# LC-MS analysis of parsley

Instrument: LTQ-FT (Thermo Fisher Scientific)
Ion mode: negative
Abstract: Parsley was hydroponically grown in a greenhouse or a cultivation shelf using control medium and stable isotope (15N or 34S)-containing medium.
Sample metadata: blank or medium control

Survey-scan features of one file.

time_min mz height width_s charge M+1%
65.19 690.6376 8.5e2 11 - -
65.26 650.0170 1.3e3 18 - -
65.26 736.6850 1.0e3 66 - -
65.26 1381.2414 9.8e2 26 - -
65.44 581.5804 1.2e3 18 - -
65.44 324.2184 8.4e2 29 - -
65.44 613.8892 8.2e2 29 - -
65.62 581.5998 1.6e3 44 - -
65.62 526.2101 1.4e3 18 - -
65.62 613.9086 1.1e3 25 - -
65.62 229.1445 9.2e2 29 - -
65.62 552.5198 8.1e2 40 - -
65.74 581.6097 1.3e3 51 - -
65.86 650.0333 1.3e3 40 - -
65.86 690.6589 8.4e2 25 - -
65.86 537.2557 8.2e2 170 - -
65.92 650.0234 1.5e3 47 - -
65.92 480.4566 1.1e3 22 - -
65.98 526.2204 9.9e2 22 - -
65.98 613.9214 9.7e2 43 - -
66.04 275.1688 1.3e3 272 - -
66.04 581.6192 1.1e3 11 - -
66.04 650.0443 8.8e2 15 - -
66.10 521.2607 9.5e2 310 - -
66.10 401.2549 9.4e2 67 - -
66.16 329.2338 9.4e2 22 - -
66.22 526.1865 9.7e2 29 - -
66.28 1381.2312 9.8e2 55 - -
66.41 581.5908 1.2e3 18 - -
66.47 526.2136 1.2e3 45 - -
66.47 613.9133 9.0e2 15 - -
66.47 1381.2505 8.7e2 56 - -
66.53 526.2224 1.3e3 45 - -
66.65 330.9801 1.3e3 671 - -
66.65 650.0052 1.2e3 18 - -
66.65 613.8938 9.3e2 78 - -
66.65 736.6742 8.5e2 51 - -
66.72 526.2014 8.4e2 27 - -
66.98 505.2659 8.1e2 276 - -
67.10 526.2290 1.3e3 36 - -
67.10 690.6720 1.0e3 25 - -
67.10 736.7120 9.4e2 61 - -
67.28 526.2162 8.8e2 25 - -
67.34 650.0455 1.3e3 29 - -
67.34 613.9314 1.0e3 36 - -
67.40 380.9769 1.7e3 210 - -
67.40 297.1533 1.3e3 214 - -
67.40 526.2356 1.1e3 25 - -
67.40 509.2609 9.8e2 214 1 27
67.40 544.9667 8.6e2 548 - -
67.40 613.9424 8.3e2 29 - -
67.40 480.4773 8.3e2 14 - -
67.40 243.1605 8.1e2 25 - -
67.45 299.1867 9.2e2 43 - -
67.51 526.2089 1.0e3 39 - -
67.57 480.4639 9.2e2 25 - -
67.57 583.2977 8.3e2 281 - -
67.63 595.2973 8.4e2 288 - -
67.63 690.6543 8.0e2 40 - -
67.88 650.0152 1.2e3 57 - -
67.88 613.9040 8.4e2 61 - -
67.93 480.4458 8.8e2 32 - -
67.99 581.6327 1.2e3 18 - -
68.05 650.0411 1.5e3 50 - -
68.05 480.4694 1.3e3 28 - -
68.05 690.6675 1.1e3 25 - -
68.05 442.0341 8.4e2 93 - -
68.11 526.2028 1.2e3 32 - -
68.17 581.6137 1.8e3 39 - -
68.23 396.2427 8.6e2 21 - -
68.29 613.9229 1.1e3 57 - -
68.29 1381.2749 9.0e2 21 - -
68.35 650.0336 1.4e3 61 - -
68.35 736.6994 1.1e3 107 - -
68.35 480.4639 1.1e3 39 - -
68.35 552.5324 8.2e2 93 - -
68.53 736.6882 1.2e3 36 - -
68.53 552.5220 8.9e2 29 - -
68.59 526.2122 1.5e3 29 - -
68.59 480.4561 1.3e3 64 - -
68.65 581.6273 1.3e3 32 - -
68.70 325.1846 3.1e3 46 - -
68.76 329.2337 8.8e2 79 - -
68.82 550.1413 9.6e2 520 - -
68.82 526.1986 8.2e2 88 - -
69.00 526.2310 1.1e3 64 - -
69.19 405.2682 8.0e2 384 - -
69.24 1381.2531 1.2e3 14 - -
69.24 526.2057 1.0e3 18 - -
69.36 581.5927 1.1e3 25 - -
69.48 526.2186 1.6e3 46 - -
69.48 581.6082 1.6e3 53 - -
69.48 480.4609 1.2e3 39 - -
69.48 690.6570 9.9e2 35 - -
69.48 1381.2693 9.7e2 21 - -
69.48 1105.0288 8.1e2 21 - -
69.54 613.9187 1.1e3 53 - -
69.66 326.1880 1.2e3 46 - -
69.84 326.1878 1.3e3 21 - -
69.89 480.4525 1.2e3 35 - -
69.89 359.1715 9.4e2 24 - -
69.89 442.0189 8.5e2 106 - -
70.01 490.1301 1.5e3 387 - -
70.07 243.1606 2.3e3 24 1 15
70.07 736.6809 1.2e3 41 - -
70.07 850.0124 8.2e2 73 - -
70.12 581.5924 1.8e3 48 - -
70.12 526.2017 1.7e3 38 - -
70.12 650.0115 1.6e3 62 - -
70.12 480.4458 1.3e3 41 - -
70.12 613.9046 1.2e3 52 - -
70.12 1381.2281 1.2e3 21 - -
70.12 690.6399 1.1e3 66 - -
70.12 552.5114 1.0e3 38 - -
70.18 1105.0027 9.2e2 31 - -
70.23 786.4439 1.0e3 203 - -
70.29 326.1880 1.7e3 17 - -
70.29 492.1270 1.5e3 405 - -
70.41 526.1910 1.2e3 21 - -
70.47 581.5789 1.1e3 17 - -
70.47 480.4361 9.3e2 21 - -
70.59 736.6933 1.3e3 21 - -
70.64 573.2922 1.5e3 35 1 29
70.64 526.2349 1.3e3 24 - -
70.64 480.4759 8.9e2 28 - -
70.82 326.1879 1.7e3 38 - -
70.93 289.1844 1.5e3 418 - -
71.11 326.1880 1.7e3 66 - -
71.11 526.1995 1.4e3 25 - -
71.11 613.8969 9.8e2 28 - -
71.29 526.2080 1.7e3 31 - -
71.29 209.1550 8.4e2 28 - -
71.29 850.0201 8.2e2 45 - -
71.34 581.6069 1.8e3 21 - -
71.34 253.1450 1.4e3 28 - -
71.34 480.4630 1.2e3 28 - -
71.34 736.7004 1.2e3 31 - -
71.40 297.1533 1.6e3 111 - -
71.40 480.4514 1.1e3 28 - -
71.46 581.5960 1.8e3 28 - -
71.46 650.0168 1.5e3 28 - -
71.46 785.4505 8.8e2 194 - -
71.52 270.2079 2.6e3 24 - -
71.52 526.1985 1.3e3 24 - -
71.52 349.2058 1.2e3 149 - -
71.52 613.8962 9.3e2 27 - -
71.63 613.9242 9.1e2 17 - -
71.69 581.6016 1.7e3 27 - -
71.69 480.4570 1.2e3 31 - -
71.69 613.9164 1.2e3 34 - -
71.74 784.4477 1.7e3 303 - -
71.74 650.0250 1.6e3 21 - -
71.74 552.5203 8.9e2 38 - -
71.92 581.6396 1.4e3 10 - -
71.92 526.2449 1.2e3 14 - -
71.92 480.4938 1.0e3 89 - -
71.97 581.6186 1.8e3 38 - -
71.97 650.0437 1.5e3 21 - -
71.97 736.7163 1.1e3 28 - -
71.97 325.2023 1.1e3 24 - -
71.97 442.0334 8.0e2 28 - -
72.03 526.2275 1.6e3 42 - -
72.03 480.4701 1.2e3 31 - -
72.15 831.5023 1.3e3 423 - -
72.15 833.5185 1.3e3 336 - -
72.20 480.4591 1.2e3 28 - -
72.26 613.9159 1.2e3 21 - -
72.32 581.6067 1.7e3 28 - -
72.32 526.2175 1.6e3 28 - -
72.32 650.0279 1.5e3 24 - -
72.38 480.4345 1.3e3 17 - -
72.44 526.1983 1.7e3 21 - -
72.44 744.9530 1.5e3 527 - -
72.44 736.6686 1.3e3 35 - -
72.44 442.0101 8.0e2 35 - -
72.61 530.9674 2.3e3 712 - -
72.61 357.2469 1.0e3 269 - -
72.66 530.0887 2.9e3 24 - -
72.66 817.3439 1.1e3 17 1 65
72.66 317.2157 1.1e3 313 - -
72.66 421.1430 8.1e2 20 - -
72.72 480.4505 1.2e3 33 - -
72.72 407.2657 1.1e3 59 - -
72.72 367.2129 1.1e3 20 - -
72.83 375.2940 8.6e2 34 - -
72.89 292.9834 9.6e2 36 - -
72.94 303.2000 1.6e3 366 - -
72.94 352.2495 8.8e2 24 - -
72.99 630.9608 1.9e3 347 - -
72.99 830.9466 9.9e2 55 - -
73.04 706.2310 2.7e3 17 1 55
73.04 630.0122 1.9e3 16 - -
73.08 287.0479 2.1e3 11 - -
73.12 628.0141 2.2e3 16 - -
73.12 594.9632 1.6e3 49 - -
73.17 409.2682 3.1e3 17 - -
73.21 185.5980 1.6e3 12 - -
73.28 251.0579 2.2e3 29 - -
73.28 251.0462 1.4e3 24 - -
73.28 251.0357 1.2e3 30 - -
